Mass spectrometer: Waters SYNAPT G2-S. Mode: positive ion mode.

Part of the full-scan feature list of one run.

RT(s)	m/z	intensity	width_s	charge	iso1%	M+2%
493	342.117	1.5e3	6	1	29	-
493	231.097	1.2e3	23	-	-	-
493	261.143	5.6e2	6	-	-	-
493	274.058	5.5e2	6	-	-	-
493	815.328	4.9e2	12	-	-	-
493	247.128	4.5e2	7	-	-	-
493	171.076	4.3e2	29	-	-	-
493	550.626	4.1e2	28	-	-	-
493	328.078	3.8e2	12	-	-	-
493	253.079	3.8e2	16	-	-	-
493	386.123	3.8e2	27	-	-	-
494	237.134	1.3e3	6	-	-	-
494	241.048	1.1e3	6	-	-	-
494	192.102	9.6e2	11	-	-	-
494	148.060	8.1e2	5	-	-	-
494	542.254	7.0e2	7	-	-	-
494	195.043	4.8e2	6	-	-	-
494	347.156	4.8e2	4	-	-	-
494	376.195	4.6e2	5	-	-	-
494	281.122	4.6e2	7	-	-	-
494	244.165	3.4e2	8	-	-	-
495	384.150	1.4e3	6	-	-	-
495	360.128	1.2e3	5	-	-	-
495	471.181	9.4e2	25	-	-	-
495	343.061	8.0e2	6	-	-	-
495	246.144	7.5e2	9	-	-	-
495	317.172	7.4e2	6	-	-	-
495	381.056	7.2e2	5	-	-	-
495	122.071	6.7e2	5	-	-	-
495	267.108	6.6e2	5	-	-	-
495	359.123	5.5e2	17	-	-	-
495	147.076	4.3e2	5	-	-	-
495	241.117	3.6e2	21	-	-	-
496	385.146	1.4e3	37	-	-	-
496	319.160	1.4e3	5	-	-	-
496	487.155	1.2e3	24	-	-	-
496	180.101	6.1e2	10	-	-	-
496	452.205	5.2e2	5	-	-	-
496	352.183	4.1e2	12	-	-	-
496	292.103	3.7e2	9	-	-	-
497	210.087	1.7e3	5	-	-	-
497	351.175	1.7e3	9	-	-	-
497	114.055	1.2e3	6	-	-	-
497	160.060	1.1e3	6	-	-	-
497	252.072	9.2e2	6	-	-	-
497	333.165	8.8e2	11	1	32	-
497	156.077	7.8e2	9	-	-	-
497	410.165	7.5e2	21	-	-	-
497	643.254	5.8e2	16	-	-	-
497	256.092	5.0e2	5	-	-	-
497	660.234	4.1e2	9	-	-	-
497	140.070	3.5e2	16	-	-	-
498	213.122	1.5e3	8	1	22	-
498	110.071	9.7e2	9	-	-	-
498	284.042	8.6e2	4	-	-	-
498	240.086	7.1e2	7	-	-	-
498	482.148	5.5e2	4	-	-	-
498	181.107	4.6e2	7	-	-	-
498	503.077	4.2e2	5	-	-	-
498	288.086	4.0e2	14	-	-	-
498	302.053	3.6e2	6	-	-	-
498	164.081	3.4e2	7	-	-	-
499	140.034	6.5e2	7	-	-	-
499	111.055	6.4e2	6	-	-	-
499	281.111	6.0e2	4	-	-	-
499	831.300	5.8e2	24	-	-	-
499	271.060	5.6e2	7	-	-	-
499	557.221	5.5e2	9	1	31	-
499	102.054	3.8e2	25	-	-	-
499	272.112	3.7e2	9	-	-	-
499	296.158	3.6e2	11	-	-	-
500	129.066	1.2e3	6	-	-	-
500	217.070	1.0e3	5	-	-	-
500	199.060	9.3e2	7	-	-	-
500	116.070	8.3e2	42	-	-	-
500	179.071	6.2e2	6	-	-	-
500	610.187	5.9e2	9	-	-	-
500	166.086	4.2e2	13	-	-	-
500	813.370	3.7e2	6	-	-	-
500	325.112	3.6e2	10	-	-	-
502	277.092	1.2e3	7	-	-	-
502	455.113	6.1e2	6	-	-	-
502	295.130	4.7e2	9	-	-	-
502	428.085	3.9e2	4	-	-	-
502	317.085	3.9e2	7	-	-	-
503	227.110	1.2e3	26	-	-	-
503	643.256	6.5e2	6	1	39	-
503	324.128	4.3e2	7	-	-	-
503	374.144	4.2e2	5	-	-	-
503	300.112	4.0e2	26	-	-	-
503	426.223	3.5e2	6	-	-	-
504	183.064	1.4e3	7	-	-	-
504	761.216	1.1e3	77	-	-	-
504	397.051	9.3e2	5	-	-	-
504	329.044	7.2e2	6	-	-	-
504	256.116	7.2e2	5	-	-	-
504	381.080	6.1e2	14	-	-	-
504	217.154	5.2e2	5	-	-	-
504	199.070	4.6e2	9	-	-	-
504	154.050	4.3e2	6	-	-	-
504	247.164	3.8e2	14	-	-	-
504	127.039	3.7e2	23	-	-	-
505	165.054	1.1e3	7	-	-	-
505	237.134	1.1e3	5	-	-	-
505	376.124	8.9e2	7	-	-	-
505	329.047	8.5e2	6	-	-	-
505	122.071	6.5e2	4	-	-	-
505	310.174	6.0e2	36	-	-	-
505	137.059	5.5e2	7	-	-	-
506	198.036	8.9e2	6	-	-	-
506	319.147	3.9e2	6	-	-	-
506	271.107	3.5e2	6	-	-	-
507	134.044	5.3e2	12	-	-	-
507	273.155	4.5e2	20	-	-	-
507	527.159	3.6e2	8	-	-	-
508	391.026	9.1e2	7	-	-	-
508	446.134	7.9e2	11	-	-	-
508	343.062	5.8e2	5	-	-	-
508	323.158	5.7e2	5	-	-	-
508	241.271	4.4e2	33	-	-	-
508	281.089	4.0e2	20	-	-	-
508	381.143	3.7e2	15	-	-	-
509	232.138	1.4e3	6	-	-	-
509	252.072	1.4e3	6	-	-	-
509	362.368	1.3e3	81	-	-	-
509	177.039	1.3e3	7	-	-	-
509	375.097	1.1e3	12	-	-	-
509	240.086	1.0e3	4	-	-	-
509	205.081	1.0e3	5	-	-	-
509	375.052	9.4e2	6	-	-	-
509	140.033	8.2e2	4	-	-	-
509	729.292	5.7e2	10	-	-	-
509	472.187	5.7e2	9	-	-	-
509	487.505	5.3e2	57	-	-	-
509	122.024	4.8e2	5	-	-	-
509	141.018	4.6e2	7	-	-	-
509	256.093	4.1e2	4	-	-	-
509	482.147	4.0e2	8	-	-	-
509	297.083	3.6e2	4	-	-	-
510	114.055	1.5e3	5	-	-	-
510	160.060	9.5e2	6	-	-	-
510	159.076	7.6e2	8	-	-	-
510	195.112	4.4e2	6	-	-	-
510	227.064	4.0e2	6	-	-	-
510	675.244	3.4e2	5	-	-	-
511	453.233	1.5e3	7	1	23	-
511	350.180	1.4e3	6	1	27	-
511	384.114	1.3e3	8	-	-	-
511	659.229	1.0e3	24	-	-	-
511	268.132	5.1e2	19	-	-	-
511	187.143	5.0e2	10	-	-	-
511	296.160	5.0e2	11	-	-	-
511	154.086	4.1e2	25	-	-	-
511	227.139	3.9e2	11	-	-	-
511	303.129	3.9e2	9	-	-	-
511	252.105	3.7e2	11	-	-	-
512	304.152	9.2e2	9	-	-	-
512	491.079	8.2e2	8	-	-	-
512	330.117	8.2e2	6	-	-	-
512	745.263	6.9e2	32	-	-	-
512	114.066	6.1e2	23	-	-	-
512	130.050	6.0e2	8	-	-	-
512	184.108	6.0e2	10	-	-	-
512	320.033	5.0e2	5	-	-	-
512	336.008	4.9e2	6	-	-	-
512	263.158	4.3e2	13	-	-	-
512	813.370	4.0e2	4	-	-	-
513	475.105	6.7e2	7	-	-	-
513	245.149	6.4e2	8	-	-	-
513	233.112	4.5e2	8	-	-	-
513	215.138	4.0e2	6	-	-	-
514	144.065	1.4e3	7	-	-	-
514	212.055	1.3e3	7	-	-	-
514	253.154	6.4e2	32	-	-	-
514	292.102	6.0e2	9	-	-	-
514	292.126	4.3e2	11	-	-	-
514	168.047	4.3e2	38	-	-	-
514	242.101	4.2e2	8	-	-	-
514	126.091	3.9e2	5	-	-	-
515	183.065	1.1e3	6	-	-	-
515	376.123	8.5e2	5	-	-	-
515	217.153	8.1e2	6	-	-	-
515	138.055	7.3e2	28	-	-	-
515	162.075	6.6e2	6	-	-	-
515	310.137	5.7e2	21	-	-	-
515	244.092	5.7e2	6	-	-	-
515	137.060	5.4e2	10	-	-	-
515	311.125	4.5e2	7	-	-	-
516	165.054	1.5e3	6	-	-	-
516	397.052	1.3e3	5	-	-	-
516	189.087	1.1e3	5	-	-	-
516	156.065	1.1e3	14	-	-	-
516	228.097	9.7e2	10	-	-	-
516	145.049	7.7e2	6	-	-	-
516	206.045	7.6e2	7	-	-	-
516	246.096	6.9e2	5	-	-	-
516	381.147	6.7e2	23	-	-	-
516	256.118	5.7e2	27	-	-	-
516	271.107	4.8e2	7	-	-	-
516	292.130	4.8e2	11	-	-	-
